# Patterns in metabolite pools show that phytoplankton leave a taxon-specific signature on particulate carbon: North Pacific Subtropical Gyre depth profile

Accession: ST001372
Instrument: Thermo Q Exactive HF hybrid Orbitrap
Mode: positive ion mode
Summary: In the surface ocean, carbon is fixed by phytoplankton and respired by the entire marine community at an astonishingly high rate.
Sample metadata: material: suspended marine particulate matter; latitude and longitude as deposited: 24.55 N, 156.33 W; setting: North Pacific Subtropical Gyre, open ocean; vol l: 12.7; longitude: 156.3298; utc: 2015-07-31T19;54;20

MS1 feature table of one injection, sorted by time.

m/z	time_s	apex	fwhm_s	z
498.685	43	6.9e5	1	-
500.682	43	6.8e5	1	-
184.900	43	6.7e5	1	-
358.775	43	6.1e5	1	-
486.719	43	6.0e5	1	-
488.716	43	5.5e5	1	-
426.763	43	5.3e5	1	-
186.897	43	5.2e5	1	-
444.720	43	5.2e5	1	-
225.926	43	5.2e5	1	-
260.815	43	5.0e5	1	-
198.965	43	4.7e5	1	-
386.761	43	4.5e5	1	-
246.852	43	4.5e5	1	-
200.877	43	4.4e5	1	-
246.955	43	4.4e5	1	-
142.901	43	4.2e5	1	-
143.004	43	4.0e5	1	-
244.958	43	3.8e5	1	-
282.824	43	3.8e5	1	-
169.965	43	3.8e5	1	-
280.827	43	3.6e5	1	-
271.919	43	3.5e5	1	-
200.962	43	3.4e5	1	-
285.882	43	3.3e5	1	-
318.792	43	2.9e5	1	-
328.802	43	2.9e5	1	-
241.904	43	2.6e5	1	-
268.864	43	6.7e5	2	-
382.827	43	6.4e5	1	-
326.823	43	6.1e5	1	-
183.945	43	5.9e5	5	-
196.925	43	5.9e5	2	-
98.919	43	5.6e5	2	-
328.821	43	5.6e5	1	-
278.876	43	5.6e5	2	-
224.865	43	4.8e5	1	-
270.862	43	4.7e5	2	-
290.855	43	4.7e5	1	-
324.869	43	4.4e5	2	-
298.880	43	3.7e5	3	-
396.808	43	3.6e5	3	-
394.811	43	3.6e5	3	-
170.047	43	3.0e5	4	-
124.898	43	3.0e5	1	-
273.916	43	3.0e5	1	-
126.895	43	3.0e5	1	-
185.942	43	2.5e5	1	-
224.971	43	2.3e5	5	-
594.762	43	6.5e5	1	-
281.948	43	6.5e5	4	-
404.840	43	6.5e5	2	-
582.796	43	6.0e5	2	-
450.815	43	5.8e5	2	-
234.894	43	5.5e5	2	-
572.767	43	5.4e5	1	-
338.849	43	5.2e5	3	-
346.863	43	4.7e5	2	-
358.843	43	4.6e5	2	-
366.867	43	4.1e5	2	-
392.856	43	3.9e5	2	-
426.830	43	3.8e5	2	-
252.046	43	3.7e5	4	-
434.855	43	3.7e5	2	-
710.739	43	3.6e5	1	-
368.865	43	3.3e5	3	-
193.131	43	3.3e5	4	-
540.797	43	3.2e5	1	-
436.852	43	3.2e5	2	-
464.795	43	3.2e5	3	-
532.782	43	2.7e5	2	-
292.853	43	2.7e5	1	-
201.073	43	1.9e5	4	-
660.812	43	6.8e5	2	-
662.809	43	6.6e5	1	-
684.803	43	6.0e5	1	-
672.778	43	6.0e5	2	-
674.774	43	5.8e5	2	-
750.794	43	5.6e5	1	-
368.872	43	5.2e5	2	-
300.884	43	4.9e5	2	-
378.893	43	4.9e5	2	-
310.913	43	4.8e5	2	-
414.851	43	4.8e5	2	-
170.058	43	4.8e5	2	-
652.780	43	4.7e5	2	-
310.906	43	4.6e5	3	-
472.827	43	4.6e5	2	-
436.859	43	4.6e5	1	-
718.771	43	4.4e5	1	-
650.783	43	4.4e5	2	-
752.791	43	4.3e5	1	-
720.767	43	4.1e5	2	-
540.814	43	4.1e5	2	-
406.836	43	4.0e5	3	-
742.762	43	3.6e5	1	-
212.903	43	3.4e5	3	-
283.945	43	3.4e5	3	-
171.043	43	3.3e5	3	-
174.938	43	3.3e5	2	-
